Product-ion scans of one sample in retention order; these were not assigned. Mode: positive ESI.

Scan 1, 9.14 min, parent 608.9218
87.0456 [1.000] 88.0482 [0.078] 117.0930 [0.154] 145.0900 [0.110] 203.1323 [0.091] 229.1466 [0.080] 261.1735 [0.130] 417.2566 [0.076] 588.3889 [0.212] 607.3020 [0.146]

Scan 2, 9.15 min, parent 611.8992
87.0467 [0.246] 88.0495 [0.040] 200.1254 [0.036] 588.3952 [0.084] 588.8978 [0.035] 589.3972 [0.061] 611.9014 [1.000]

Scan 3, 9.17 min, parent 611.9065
87.0465 [0.197] 200.9577 [0.040] 203.1337 [0.044] 588.3997 [0.080] 588.9059 [0.050] 611.9032 [1.000]

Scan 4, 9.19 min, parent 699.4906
117.0922 [0.119] 175.1347 [0.094] 233.1802 [0.082] 331.2196 [0.048] 389.2575 [0.056] 621.4271 [0.060] 699.4908 [1.000]

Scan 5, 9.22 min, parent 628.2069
223.0679 [0.637] 225.0471 [0.273] 285.0176 [0.446] 299.0681 [0.577] 300.0677 [0.222] 355.0772 [1.000] 356.0793 [0.285] 357.0767 [0.217] 359.0342 [0.265] 371.1117 [0.199]

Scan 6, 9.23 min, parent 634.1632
225.0494 [0.187] 226.9558 [0.292] 299.0675 [0.142] 301.0682 [0.249] 356.0769 [0.216] 357.0756 [0.431] 358.0733 [0.228] 631.4010 [0.153] 632.4166 [0.169] 634.1600 [1.000]

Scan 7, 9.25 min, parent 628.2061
223.0690 [0.488] 224.0703 [0.119] 225.0482 [0.268] 285.0159 [0.397] 299.0677 [0.488] 355.0772 [1.000] 356.0792 [0.270] 357.0762 [0.139] 359.0361 [0.302] 371.1100 [0.223]

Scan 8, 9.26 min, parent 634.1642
223.0685 [0.151] 225.0647 [0.171] 226.9568 [0.252] 299.0726 [0.139] 302.0727 [0.146] 356.0773 [0.161] 357.0729 [0.221] 358.0806 [0.221] 631.4119 [0.224] 634.1627 [1.000]

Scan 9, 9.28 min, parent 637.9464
87.0463 [1.000] 117.0897 [0.117] 158.9677 [0.247] 203.1318 [0.156] 226.9557 [0.351] 341.1996 [0.181] 460.8262 [0.119] 617.4197 [0.153] 635.1631 [0.646] 636.1503 [0.158]

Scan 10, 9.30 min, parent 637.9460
87.0463 [1.000] 158.9689 [0.156] 175.1370 [0.177] 203.1326 [0.254] 226.9564 [0.277] 617.4160 [0.386] 617.9235 [0.277] 618.4209 [0.135] 635.1660 [0.123] 636.1704 [0.120]

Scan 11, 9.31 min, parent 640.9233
87.0463 [0.321] 88.0493 [0.043] 203.1331 [0.073] 261.1748 [0.035] 341.1991 [0.037] 417.2540 [0.046] 475.2991 [0.044] 617.4268 [0.061] 617.9216 [0.055] 640.9218 [1.000]

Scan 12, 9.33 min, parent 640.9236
87.0464 [0.378] 145.0887 [0.034] 203.1324 [0.092] 417.2567 [0.036] 475.2971 [0.038] 533.3397 [0.029] 617.4228 [0.109] 617.9286 [0.039] 618.4183 [0.028] 640.9235 [1.000]

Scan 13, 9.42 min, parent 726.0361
87.0452 [0.856] 117.0957 [0.917] 175.1348 [0.833] 186.1332 [0.894] 389.2611 [0.810] 563.3957 [1.000]

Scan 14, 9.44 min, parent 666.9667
87.0467 [1.000] 88.0488 [0.241] 117.0946 [0.240] 145.0867 [0.151] 203.1356 [0.299] 226.9587 [0.174] 341.1984 [0.157] 417.2575 [0.153] 646.4382 [0.276] 646.9487 [0.188]

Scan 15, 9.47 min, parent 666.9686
87.0462 [1.000] 117.0919 [0.080] 145.0878 [0.110] 175.1359 [0.080] 203.1330 [0.292] 261.1722 [0.076] 417.2530 [0.077] 475.3018 [0.077] 646.4434 [0.100] 646.9417 [0.100]

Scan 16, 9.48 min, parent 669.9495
87.0466 [0.313] 88.0497 [0.024] 203.1329 [0.066] 255.1681 [0.024] 475.3046 [0.028] 533.3401 [0.023] 646.4333 [0.067] 646.9399 [0.064] 647.4474 [0.028] 669.9467 [1.000]

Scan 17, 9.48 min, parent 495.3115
90.9783 [0.060] 158.9656 [0.129] 184.8935 [0.109] 242.9270 [0.048] 360.8589 [0.064] 400.8617 [0.054] 495.3100 [1.000]

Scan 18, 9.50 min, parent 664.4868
87.0466 [1.000] 117.0953 [0.123] 145.0905 [0.122] 175.1393 [0.136] 203.1359 [0.242] 261.1725 [0.110] 359.2155 [0.087] 417.2492 [0.074] 475.3033 [0.087] 646.4393 [0.077]

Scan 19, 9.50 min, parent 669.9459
87.0464 [0.359] 200.1254 [0.025] 203.1359 [0.066] 261.1785 [0.035] 417.2583 [0.033] 475.2963 [0.039] 646.4420 [0.095] 646.9442 [0.055] 647.4576 [0.035] 669.9482 [1.000]

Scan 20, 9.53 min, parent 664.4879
87.0459 [1.000] 101.1001 [0.105] 117.0936 [0.218] 145.0889 [0.213] 175.1383 [0.175] 203.1336 [0.279] 261.1785 [0.105] 341.2000 [0.147] 417.2548 [0.139] 533.3440 [0.092]

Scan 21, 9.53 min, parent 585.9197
115.0773 [0.281] 157.1253 [1.000] 184.8948 [0.274] 252.8815 [0.252] 452.3947 [0.246] 582.3823 [0.331] 582.8791 [0.612] 583.3834 [0.325]

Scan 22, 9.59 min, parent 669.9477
87.0467 [0.215] 203.1346 [0.062] 533.3403 [0.063] 646.4475 [0.117] 646.9426 [0.064] 669.9457 [1.000]

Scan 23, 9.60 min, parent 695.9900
87.0466 [1.000] 88.0499 [0.104] 158.9674 [0.123] 175.1371 [0.093] 203.1331 [0.347] 216.9283 [0.126] 226.9601 [0.226] 261.1716 [0.097] 417.2549 [0.136] 675.4672 [0.106]

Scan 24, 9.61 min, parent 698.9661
81.0329 [0.033] 87.0464 [0.250] 145.0903 [0.041] 203.1312 [0.044] 226.9556 [0.041] 417.2590 [0.035] 475.2974 [0.033] 675.4581 [0.059] 675.9684 [0.035] 698.9695 [1.000]

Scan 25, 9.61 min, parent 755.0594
87.0473 [0.605] 175.1385 [1.000] 186.1295 [0.764] 233.1827 [0.834] 447.3086 [0.624] 505.3487 [0.701]

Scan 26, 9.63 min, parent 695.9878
87.0463 [1.000] 175.1373 [0.108] 200.1279 [0.108] 203.1320 [0.275] 233.1806 [0.082] 417.2521 [0.085] 475.2963 [0.095] 675.4686 [0.123] 675.9694 [0.128] 693.4670 [0.068]

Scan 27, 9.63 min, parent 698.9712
87.0464 [0.310] 145.0910 [0.032] 200.1279 [0.052] 203.1314 [0.052] 226.9570 [0.032] 261.1784 [0.029] 417.2525 [0.035] 675.4686 [0.098] 675.9691 [0.069] 698.9704 [1.000]

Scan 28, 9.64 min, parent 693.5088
87.0457 [1.000] 117.0946 [0.073] 175.1354 [0.089] 200.1244 [0.105] 203.1344 [0.207] 226.9576 [0.085] 233.1789 [0.131] 341.2051 [0.082] 690.4611 [0.081] 691.4719 [0.191]

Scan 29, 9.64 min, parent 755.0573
87.0474 [0.329] 117.0929 [1.000] 157.1275 [0.518] 175.1395 [0.707] 186.1277 [0.407] 233.1789 [0.472] 291.2220 [0.352] 389.2610 [0.329] 447.2947 [0.362] 563.3851 [0.319]

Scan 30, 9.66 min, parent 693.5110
87.0463 [1.000] 117.0940 [0.104] 145.0900 [0.075] 200.1278 [0.121] 203.1337 [0.261] 233.1783 [0.098] 261.1750 [0.117] 475.2969 [0.081] 675.4628 [0.097] 691.4639 [0.095]

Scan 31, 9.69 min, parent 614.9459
115.0769 [0.237] 157.1264 [0.556] 158.1272 [0.327] 402.8336 [0.277] 452.8077 [0.234] 594.4118 [0.506] 594.9308 [0.322] 611.4020 [0.681] 611.9001 [1.000] 612.4176 [0.396]

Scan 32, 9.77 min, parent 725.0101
87.0463 [1.000] 117.0940 [0.152] 175.1365 [0.157] 200.1285 [0.137] 203.1345 [0.171] 261.1772 [0.133] 319.2219 [0.114] 417.2603 [0.124] 438.3032 [0.092] 704.4876 [0.126]

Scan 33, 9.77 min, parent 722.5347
87.0467 [1.000] 117.0941 [0.157] 145.0901 [0.159] 157.1240 [0.114] 175.1388 [0.182] 200.1283 [0.186] 203.1326 [0.338] 233.1784 [0.221] 261.1781 [0.226] 319.2269 [0.111]

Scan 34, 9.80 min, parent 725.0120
87.0465 [1.000] 117.0936 [0.142] 145.0889 [0.148] 157.1265 [0.083] 175.1389 [0.124] 200.1263 [0.107] 203.1338 [0.309] 261.1783 [0.081] 319.2189 [0.085] 704.4878 [0.093]

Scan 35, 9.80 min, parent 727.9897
87.0464 [0.256] 200.1274 [0.045] 203.1339 [0.097] 704.4888 [0.048] 724.8295 [0.061] 725.1668 [0.117] 725.5136 [0.147] 725.8470 [0.156] 726.1887 [0.083] 727.9922 [1.000]

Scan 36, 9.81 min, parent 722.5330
87.0465 [1.000] 117.0928 [0.202] 145.0893 [0.110] 175.1382 [0.211] 203.1333 [0.263] 233.1819 [0.116] 261.1772 [0.146] 341.2005 [0.091] 399.2413 [0.077] 704.4802 [0.105]

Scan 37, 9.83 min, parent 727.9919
87.0464 [0.335] 203.1326 [0.106] 261.1768 [0.040] 704.4830 [0.044] 724.8323 [0.068] 725.1668 [0.078] 725.5116 [0.118] 725.8491 [0.126] 726.1802 [0.084] 727.9913 [1.000]

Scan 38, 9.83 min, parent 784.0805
115.0795 [0.329] 117.0939 [0.742] 157.1083 [0.296] 175.1372 [1.000] 186.1291 [0.542] 226.9527 [0.324] 389.2624 [0.627] 447.3035 [0.556] 505.3453 [0.413] 563.3901 [0.501]

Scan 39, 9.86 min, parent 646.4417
157.1263 [0.094] 177.1239 [0.029] 226.9598 [0.033] 623.4390 [0.090] 623.9525 [0.039] 643.4478 [0.037] 646.4446 [1.000]

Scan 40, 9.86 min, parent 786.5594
117.0931 [0.080] 175.1355 [0.108] 505.3449 [0.096] 563.3858 [0.069] 621.4363 [0.059] 783.5563 [0.108] 783.8942 [0.197] 784.2260 [0.168] 784.5648 [0.115] 786.5612 [1.000]

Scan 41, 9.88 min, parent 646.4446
115.0796 [0.031] 157.1268 [0.140] 158.1324 [0.036] 226.9576 [0.035] 371.2549 [0.041] 623.4425 [0.090] 623.9484 [0.091] 643.4540 [0.028] 646.4427 [1.000]

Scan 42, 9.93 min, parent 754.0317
87.0469 [1.000] 117.0938 [0.170] 145.0901 [0.152] 175.1366 [0.111] 200.1269 [0.131] 203.1328 [0.308] 226.9555 [0.076] 261.1741 [0.147] 319.2147 [0.077] 733.5091 [0.140]

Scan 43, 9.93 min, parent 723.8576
87.0467 [1.000] 99.0820 [0.253] 117.0941 [0.293] 157.1254 [0.260] 175.1379 [0.299] 203.1311 [0.311] 233.1794 [0.255] 467.3188 [0.197] 505.3420 [0.222] 679.4809 [0.207]

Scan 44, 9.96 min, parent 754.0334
87.0464 [1.000] 88.0506 [0.094] 117.0931 [0.096] 145.0902 [0.071] 175.1363 [0.097] 203.1330 [0.233] 233.1813 [0.069] 261.1772 [0.141] 733.5139 [0.081] 734.0058 [0.082]

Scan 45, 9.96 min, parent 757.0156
81.0338 [0.029] 87.0461 [0.254] 145.0896 [0.038] 200.1278 [0.044] 203.1323 [0.066] 261.1767 [0.024] 533.3347 [0.023] 733.5118 [0.046] 734.0045 [0.039] 757.0117 [1.000]

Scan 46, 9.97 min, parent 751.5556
87.0464 [1.000] 117.0940 [0.101] 145.0893 [0.088] 175.1377 [0.075] 200.1281 [0.112] 203.1341 [0.306] 216.9271 [0.064] 229.1512 [0.066] 261.1767 [0.102] 748.5007 [0.070]

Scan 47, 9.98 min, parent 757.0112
87.0461 [0.338] 145.0896 [0.037] 200.1277 [0.042] 203.1326 [0.095] 261.1776 [0.036] 341.2011 [0.026] 417.2557 [0.024] 475.2945 [0.030] 733.5048 [0.060] 757.0113 [1.000]

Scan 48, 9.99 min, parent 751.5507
87.0461 [1.000] 117.0938 [0.166] 145.0892 [0.066] 200.1254 [0.099] 203.1314 [0.265] 261.1770 [0.109] 417.2536 [0.060] 475.3053 [0.083] 707.4707 [0.061] 725.8499 [0.070]

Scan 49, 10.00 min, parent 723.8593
87.0462 [1.000] 99.0829 [0.225] 117.0938 [0.522] 203.1319 [0.248] 313.2074 [0.240] 389.2593 [0.285] 409.2791 [0.254] 438.2957 [0.377] 467.3184 [0.446] 496.3414 [0.262]

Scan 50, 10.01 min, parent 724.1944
87.0469 [1.000] 117.0940 [0.616] 175.1366 [0.399] 200.1269 [0.251] 203.1352 [0.346] 233.1787 [0.323] 438.3008 [0.265] 447.3005 [0.244] 467.3192 [0.216] 563.3925 [0.244]

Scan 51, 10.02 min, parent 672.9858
117.0918 [0.112] 157.1281 [0.367] 175.1371 [0.108] 200.9573 [0.125] 352.8392 [0.124] 652.9557 [0.112] 669.4420 [0.737] 669.9470 [1.000] 670.4504 [0.300] 670.9609 [0.206]

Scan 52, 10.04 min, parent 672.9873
87.0461 [0.231] 99.0850 [0.216] 117.0913 [0.149] 157.1257 [0.660] 215.1678 [0.234] 429.2983 [0.155] 669.4471 [0.514] 669.9434 [1.000] 670.4441 [0.607] 670.9484 [0.391]

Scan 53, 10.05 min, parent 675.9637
99.0836 [0.064] 115.0767 [0.049] 157.1260 [0.137] 215.1703 [0.036] 216.9230 [0.034] 652.4673 [0.054] 652.9693 [0.058] 675.9655 [1.000]

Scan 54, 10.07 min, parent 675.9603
99.0834 [0.068] 157.1253 [0.171] 206.1480 [0.040] 371.2459 [0.040] 429.2944 [0.056] 631.4181 [0.049] 652.4542 [0.085] 652.9600 [0.051] 653.4688 [0.039] 675.9634 [1.000]

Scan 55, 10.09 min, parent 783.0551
87.0461 [1.000] 88.0490 [0.116] 117.0944 [0.166] 145.0889 [0.107] 200.1263 [0.096] 203.1334 [0.270] 229.1492 [0.076] 233.1828 [0.105] 261.1755 [0.188] 417.2513 [0.096]

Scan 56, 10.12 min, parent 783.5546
87.0464 [1.000] 99.0826 [0.076] 117.0940 [0.142] 145.0882 [0.067] 175.1357 [0.088] 200.1262 [0.119] 203.1316 [0.269] 233.1785 [0.079] 261.1753 [0.111] 783.5615 [0.148]

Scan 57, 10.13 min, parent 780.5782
81.0335 [0.125] 87.0463 [1.000] 117.0933 [0.295] 145.0895 [0.183] 175.1369 [0.136] 200.1265 [0.086] 203.1339 [0.432] 226.9561 [0.069] 229.1482 [0.111] 261.1761 [0.211]

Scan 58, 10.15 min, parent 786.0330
87.0464 [0.295] 145.0891 [0.031] 200.1266 [0.049] 203.1330 [0.082] 261.1746 [0.032] 475.2951 [0.028] 762.5349 [0.040] 783.5589 [0.052] 783.8925 [0.044] 786.0337 [1.000]

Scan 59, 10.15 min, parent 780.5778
87.0464 [1.000] 99.0842 [0.075] 117.0940 [0.127] 145.0903 [0.095] 175.1366 [0.101] 200.1276 [0.128] 203.1324 [0.300] 233.1804 [0.079] 261.1752 [0.107] 417.2571 [0.070]

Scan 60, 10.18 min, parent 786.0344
87.0463 [0.275] 117.0959 [0.033] 145.0903 [0.032] 200.1284 [0.059] 203.1342 [0.070] 229.1482 [0.033] 261.1747 [0.042] 417.2534 [0.035] 783.5580 [0.056] 786.0335 [1.000]

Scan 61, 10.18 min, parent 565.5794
158.9682 [0.238] 226.9572 [0.320] 281.3023 [0.247] 282.2865 [0.924] 283.2874 [0.225] 299.3149 [0.250] 309.3347 [0.170] 310.3189 [1.000] 311.3229 [0.281] 327.3461 [0.280]

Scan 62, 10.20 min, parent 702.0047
157.1256 [0.655] 158.9675 [0.166] 175.1350 [0.159] 226.9567 [0.752] 429.2884 [0.188] 681.9851 [0.150] 698.4659 [1.000] 698.9670 [0.906] 699.4702 [0.569] 699.9725 [0.177]

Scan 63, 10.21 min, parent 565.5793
90.9788 [0.126] 158.9684 [0.224] 226.9571 [0.323] 282.2860 [1.000] 283.2884 [0.205] 299.3130 [0.251] 309.3341 [0.172] 310.3196 [0.873] 311.3211 [0.154] 327.3444 [0.246]

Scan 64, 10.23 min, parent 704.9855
99.0831 [0.036] 157.1249 [0.167] 158.9681 [0.069] 226.9566 [0.133] 295.1942 [0.036] 353.2416 [0.030] 371.2517 [0.043] 681.4788 [0.041] 681.9693 [0.032] 704.9842 [1.000]

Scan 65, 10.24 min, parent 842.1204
87.0474 [0.446] 117.0939 [1.000] 157.1081 [0.559] 157.1246 [0.345] 175.1383 [0.548] 233.1824 [0.548] 505.3512 [0.414] 563.4011 [0.437] 621.4220 [0.552] 737.5193 [0.390]

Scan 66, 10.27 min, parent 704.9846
99.0833 [0.071] 115.0800 [0.059] 157.1259 [0.252] 158.1328 [0.050] 158.9673 [0.129] 206.1404 [0.053] 215.1700 [0.056] 226.9548 [0.304] 681.4730 [0.081] 704.9851 [1.000]

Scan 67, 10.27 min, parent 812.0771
87.0457 [1.000] 117.0951 [0.222] 145.0900 [0.089] 175.1387 [0.136] 200.1250 [0.190] 203.1322 [0.322] 233.1805 [0.136] 261.1761 [0.195] 319.2141 [0.107] 791.5377 [0.068]

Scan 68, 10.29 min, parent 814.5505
87.0460 [0.347] 145.0893 [0.040] 200.1265 [0.041] 203.1324 [0.116] 258.1707 [0.026] 261.1776 [0.034] 417.2515 [0.028] 812.0768 [0.041] 812.5797 [0.041] 814.5522 [1.000]

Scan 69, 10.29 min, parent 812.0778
87.0462 [1.000] 117.0936 [0.177] 145.0892 [0.175] 157.1268 [0.088] 200.1243 [0.198] 203.1327 [0.361] 204.1368 [0.081] 233.1799 [0.078] 261.1777 [0.214] 475.2952 [0.066]

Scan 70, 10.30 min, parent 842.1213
117.0939 [0.723] 175.1375 [1.000] 186.1294 [0.559] 226.9542 [0.519] 233.1782 [0.508] 447.2952 [0.559] 448.3065 [0.484] 505.3478 [0.798] 563.3859 [0.825] 621.4350 [0.675]

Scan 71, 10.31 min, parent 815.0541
81.0326 [0.025] 87.0462 [0.265] 145.0891 [0.026] 200.1258 [0.031] 203.1335 [0.076] 229.1471 [0.032] 261.1768 [0.033] 319.2177 [0.025] 341.1977 [0.031] 815.0557 [1.000]

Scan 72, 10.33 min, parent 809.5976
87.0462 [1.000] 117.0933 [0.220] 145.0902 [0.137] 175.1369 [0.120] 200.1288 [0.198] 203.1335 [0.446] 229.1488 [0.093] 233.1783 [0.092] 341.1992 [0.101] 417.2545 [0.116]

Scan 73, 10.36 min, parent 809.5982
87.0460 [1.000] 117.0947 [0.192] 145.0876 [0.146] 175.1381 [0.152] 200.1256 [0.130] 203.1326 [0.422] 233.1810 [0.093] 261.1762 [0.181] 417.2564 [0.088] 533.3419 [0.099]

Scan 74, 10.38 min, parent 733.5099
87.0473 [0.061] 90.9792 [0.037] 157.1248 [0.218] 175.1333 [0.042] 177.1210 [0.034] 226.9546 [0.084] 371.2467 [0.037] 429.2921 [0.046] 730.5073 [0.038] 733.5015 [1.000]

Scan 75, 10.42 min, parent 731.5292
87.0453 [0.283] 99.0827 [0.243] 117.0938 [0.335] 157.1275 [1.000] 215.1712 [0.282] 226.9570 [0.408] 371.2488 [0.253] 727.9919 [0.692] 728.4962 [0.449] 728.9921 [0.238]

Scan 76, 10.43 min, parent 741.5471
87.0453 [1.000] 157.1256 [0.274] 175.1380 [0.224] 203.1343 [0.346] 216.9285 [0.258] 226.9596 [0.224] 261.1731 [0.303] 394.2468 [0.230] 467.3183 [0.268] 738.5161 [0.374]

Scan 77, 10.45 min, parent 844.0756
87.0464 [0.250] 200.1264 [0.052] 203.1313 [0.088] 261.1736 [0.031] 820.5744 [0.027] 841.0931 [0.038] 841.5958 [0.069] 841.9354 [0.037] 842.2723 [0.039] 844.0751 [1.000]

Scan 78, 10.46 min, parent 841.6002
87.0457 [1.000] 117.0933 [0.274] 145.0898 [0.152] 157.1245 [0.167] 200.1283 [0.343] 203.1328 [0.625] 226.9568 [0.220] 233.1797 [0.173] 261.1745 [0.209] 841.5989 [0.216]

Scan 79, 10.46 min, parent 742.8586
87.0463 [1.000] 117.0930 [0.290] 157.1272 [0.213] 175.1339 [0.242] 200.1253 [0.209] 203.1339 [0.476] 258.1756 [0.204] 313.2078 [0.261] 319.2162 [0.225] 707.4667 [0.238]

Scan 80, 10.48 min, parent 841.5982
87.0461 [1.000] 117.0933 [0.129] 145.0905 [0.130] 175.1379 [0.122] 200.1262 [0.156] 203.1312 [0.284] 226.9557 [0.131] 233.1834 [0.109] 261.1726 [0.131] 841.5963 [0.124]

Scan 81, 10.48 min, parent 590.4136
158.9688 [0.074] 216.9296 [0.067] 252.8796 [0.072] 313.2064 [0.047] 587.5582 [1.000] 588.3946 [0.165] 588.4874 [0.051] 588.5626 [0.580] 588.9003 [0.074] 590.4130 [0.644]

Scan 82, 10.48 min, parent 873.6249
117.0938 [0.091] 186.1313 [0.104] 233.1808 [0.082] 447.3029 [0.108] 505.3460 [0.091] 563.3785 [0.073] 621.4286 [0.068] 679.4748 [0.110] 843.5714 [0.149] 873.6214 [1.000]

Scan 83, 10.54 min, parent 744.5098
87.0469 [0.352] 117.0942 [0.186] 175.1370 [0.158] 203.1324 [0.165] 261.1761 [0.095] 313.2031 [0.102] 438.2961 [0.133] 467.3202 [0.109] 496.3413 [0.111] 744.5121 [1.000]

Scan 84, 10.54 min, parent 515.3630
90.9765 [0.101] 107.9704 [0.050] 158.9680 [0.109] 226.9565 [0.096] 515.3646 [1.000]

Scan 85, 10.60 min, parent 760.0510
99.0827 [0.219] 157.1254 [0.738] 158.9660 [0.188] 215.1660 [0.139] 216.9270 [0.240] 226.9567 [0.646] 756.5045 [0.875] 757.0082 [1.000] 757.5158 [0.578] 758.0144 [0.292]

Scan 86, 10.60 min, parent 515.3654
90.9784 [0.124] 107.9706 [0.082] 158.9667 [0.137] 175.0367 [0.066] 262.8716 [0.071] 515.3655 [1.000]

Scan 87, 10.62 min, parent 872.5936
87.0460 [0.328] 145.0919 [0.050] 200.1246 [0.062] 203.1320 [0.108] 226.9557 [0.037] 229.1464 [0.038] 261.1739 [0.047] 870.1240 [0.068] 870.6192 [0.073] 872.5938 [1.000]

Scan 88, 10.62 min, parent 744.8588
87.0447 [0.220] 117.0930 [0.096] 203.1315 [0.091] 261.1797 [0.075] 380.2552 [0.095] 409.7777 [0.083] 467.3126 [0.127] 496.3320 [0.086] 679.4825 [0.087] 744.8547 [1.000]

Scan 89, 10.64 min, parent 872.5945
87.0456 [0.245] 145.0892 [0.039] 200.1279 [0.088] 203.1321 [0.084] 226.9592 [0.047] 229.1489 [0.041] 261.1761 [0.040] 870.1155 [0.070] 870.6222 [0.036] 872.5947 [1.000]

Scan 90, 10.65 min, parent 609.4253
87.0442 [0.043] 158.9692 [0.046] 200.9579 [0.068] 216.9300 [0.046] 310.3140 [0.060] 447.3066 [0.061] 505.3382 [0.060] 525.3625 [0.045] 588.8989 [0.042] 609.4252 [1.000]

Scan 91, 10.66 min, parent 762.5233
157.1270 [0.155] 206.1463 [0.072] 216.9297 [0.065] 226.9536 [0.227] 352.9071 [0.049] 420.8957 [0.068] 739.5224 [0.047] 744.1678 [0.044] 744.8549 [0.060] 762.5262 [1.000]

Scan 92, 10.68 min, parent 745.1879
87.0462 [0.182] 175.1379 [0.104] 186.1285 [0.107] 409.2753 [0.184] 438.2975 [0.155] 467.3167 [0.163] 505.3455 [0.102] 525.3596 [0.105] 679.4716 [0.124] 745.1934 [1.000]

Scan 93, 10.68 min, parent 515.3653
90.9801 [0.071] 158.9681 [0.224] 175.0422 [0.073] 184.8943 [0.084] 226.9569 [0.123] 469.3219 [0.057] 515.3664 [1.000]

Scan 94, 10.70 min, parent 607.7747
175.1381 [0.475] 200.9573 [1.000] 380.2563 [0.457] 409.2766 [0.647] 447.3092 [0.914] 467.3230 [0.433] 505.3503 [0.936] 563.3813 [0.506] 604.4203 [0.718] 605.4261 [0.399]

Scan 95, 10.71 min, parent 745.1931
157.1260 [0.089] 389.2544 [0.088] 409.2764 [0.138] 438.3001 [0.125] 467.3186 [0.088] 496.3391 [0.101] 525.3603 [0.084] 679.4783 [0.088] 737.5207 [0.087] 745.1913 [1.000]

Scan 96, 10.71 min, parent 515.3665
90.9790 [0.091] 158.9674 [0.161] 226.9581 [0.080] 469.3356 [0.046] 470.3254 [0.045] 513.3841 [0.063] 515.3650 [1.000]

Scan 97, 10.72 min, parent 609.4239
87.0444 [0.042] 117.0934 [0.061] 200.9572 [0.059] 371.2510 [0.054] 389.2568 [0.065] 447.2969 [0.066] 467.3168 [0.059] 505.3400 [0.064] 563.3849 [0.056] 609.4236 [1.000]

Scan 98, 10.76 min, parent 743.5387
87.0463 [1.000] 117.0922 [0.509] 175.1365 [0.576] 438.3005 [0.670] 447.3015 [0.775] 467.3188 [0.702] 496.3397 [0.983] 505.3436 [0.514] 621.4315 [0.569] 679.4695 [0.517]

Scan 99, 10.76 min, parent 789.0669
99.0840 [0.134] 157.1253 [0.552] 158.9685 [0.147] 206.1423 [0.142] 215.1696 [0.124] 226.9556 [0.280] 785.5332 [0.658] 786.0316 [1.000] 786.5394 [0.503] 787.0287 [0.225]

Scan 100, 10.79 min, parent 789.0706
157.1260 [0.473] 206.1442 [0.125] 215.1690 [0.151] 216.9264 [0.146] 226.9559 [0.413] 243.9471 [0.135] 785.5309 [0.674] 786.0299 [1.000] 786.5341 [0.546] 787.0203 [0.185]

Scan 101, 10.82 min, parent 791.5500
87.0462 [0.045] 115.0756 [0.043] 117.0932 [0.054] 157.1264 [0.137] 215.1695 [0.080] 216.9270 [0.090] 226.9560 [0.116] 744.8547 [0.042] 757.0055 [0.058] 791.5468 [1.000]

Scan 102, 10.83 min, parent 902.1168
87.0455 [0.292] 145.0886 [0.052] 200.1263 [0.068] 203.1308 [0.066] 226.9561 [0.060] 261.1746 [0.042] 899.1364 [0.073] 899.6356 [0.074] 900.1469 [0.037] 902.1158 [1.000]

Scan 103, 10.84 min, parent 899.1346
87.0462 [1.000] 117.0921 [0.149] 145.0879 [0.122] 175.1349 [0.141] 200.1281 [0.118] 203.1321 [0.556] 226.9563 [0.240] 261.1739 [0.139] 319.2156 [0.120] 899.1287 [0.152]

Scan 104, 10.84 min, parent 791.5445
87.0461 [0.085] 101.0998 [0.043] 117.0945 [0.045] 157.1257 [0.179] 215.1681 [0.044] 216.9255 [0.061] 226.9545 [0.334] 429.2873 [0.079] 788.5496 [0.074] 791.5457 [1.000]

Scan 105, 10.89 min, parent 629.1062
90.9783 [0.054] 158.9646 [0.064] 218.9230 [0.073] 226.9575 [0.087] 389.2571 [0.068] 438.3031 [0.057] 505.3401 [0.054] 563.3932 [0.061] 621.4271 [0.094] 629.1062 [1.000]

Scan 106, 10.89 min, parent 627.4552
90.9774 [0.232] 117.0931 [0.314] 158.9684 [0.528] 216.9282 [0.475] 218.9230 [0.248] 226.9568 [1.000] 389.2537 [0.333] 447.3011 [0.295] 621.4289 [0.336] 625.4034 [0.272]

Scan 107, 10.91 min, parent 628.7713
90.9778 [0.050] 158.9693 [0.075] 226.9575 [0.082] 313.2049 [0.052] 389.2617 [0.065] 447.3005 [0.082] 467.3177 [0.049] 505.3399 [0.078] 563.3884 [0.052] 628.7711 [1.000]

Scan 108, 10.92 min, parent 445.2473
90.9795 [0.106] 158.9659 [0.127] 175.0374 [0.055] 242.9294 [0.066] 341.1977 [0.095] 399.2430 [0.298] 443.3388 [0.242] 445.2485 [1.000]

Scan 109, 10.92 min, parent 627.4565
90.9782 [0.379] 117.0924 [0.295] 158.9672 [0.974] 216.9277 [0.705] 226.9543 [1.000] 233.1812 [0.277] 389.2602 [0.364] 438.2923 [0.357] 447.3036 [0.432] 621.4267 [0.354]

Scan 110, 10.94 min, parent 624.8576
158.9669 [0.128] 216.9269 [0.147] 226.9579 [0.233] 389.2595 [0.105] 409.2761 [0.099] 505.3394 [0.090] 540.0139 [0.130] 621.4321 [0.124] 622.0404 [1.000] 623.0433 [0.104]

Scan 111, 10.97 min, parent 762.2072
87.0447 [0.376] 117.0947 [0.215] 203.1320 [0.303] 216.9265 [0.398] 218.9228 [0.225] 226.9581 [1.000] 352.9062 [0.219] 748.5214 [0.163] 748.8564 [0.175] 759.5169 [0.145]

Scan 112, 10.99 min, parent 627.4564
117.0933 [0.394] 158.9688 [0.490] 216.9258 [0.493] 226.9544 [1.000] 409.2742 [0.496] 447.2966 [0.520] 505.3385 [0.480] 563.3850 [0.496] 621.4284 [0.531] 625.4193 [0.318]

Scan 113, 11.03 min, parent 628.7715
117.0937 [0.034] 158.9681 [0.029] 380.2524 [0.040] 438.2959 [0.038] 447.3038 [0.069] 467.3171 [0.038] 505.3424 [0.070] 563.3818 [0.053] 621.4300 [0.046] 628.7714 [1.000]

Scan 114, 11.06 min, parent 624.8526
216.9275 [0.144] 226.9566 [0.240] 438.2962 [0.113] 447.3033 [0.092] 505.3412 [0.118] 540.0162 [0.103] 563.3884 [0.103] 621.4316 [0.119] 622.0379 [1.000] 623.0430 [0.166]

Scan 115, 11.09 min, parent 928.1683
87.0462 [1.000] 117.0930 [0.310] 157.1241 [0.288] 175.1393 [0.203] 200.1268 [0.243] 203.1319 [0.522] 226.9563 [0.538] 258.1673 [0.200] 309.2841 [0.204] 533.3314 [0.207]

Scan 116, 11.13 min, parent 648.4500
158.9658 [0.112] 226.9546 [0.092] 389.2549 [0.075] 409.2675 [0.075] 438.2910 [0.076] 447.3027 [0.094] 621.4186 [0.111] 646.4391 [0.078] 646.9321 [0.117] 648.4520 [1.000]

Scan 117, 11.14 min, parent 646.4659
117.0915 [1.000] 226.9565 [0.554] 313.2046 [0.724] 389.2545 [0.685] 409.2751 [0.475] 438.2895 [0.511] 467.3176 [0.750] 505.3437 [0.522] 563.3909 [0.674] 621.4213 [0.587]

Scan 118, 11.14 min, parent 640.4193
87.0441 [0.094] 90.9771 [0.076] 158.9665 [0.133] 163.0001 [0.072] 447.2985 [0.093] 637.4307 [0.091] 637.7719 [0.083] 638.1050 [0.117] 638.4401 [0.076] 640.4185 [1.000]

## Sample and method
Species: Mus musculus
Acquired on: maXis
Preparation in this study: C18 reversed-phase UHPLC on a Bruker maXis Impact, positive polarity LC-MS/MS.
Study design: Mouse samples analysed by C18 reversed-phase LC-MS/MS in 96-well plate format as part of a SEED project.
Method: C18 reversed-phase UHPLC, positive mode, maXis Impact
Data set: SEED - select analysis files
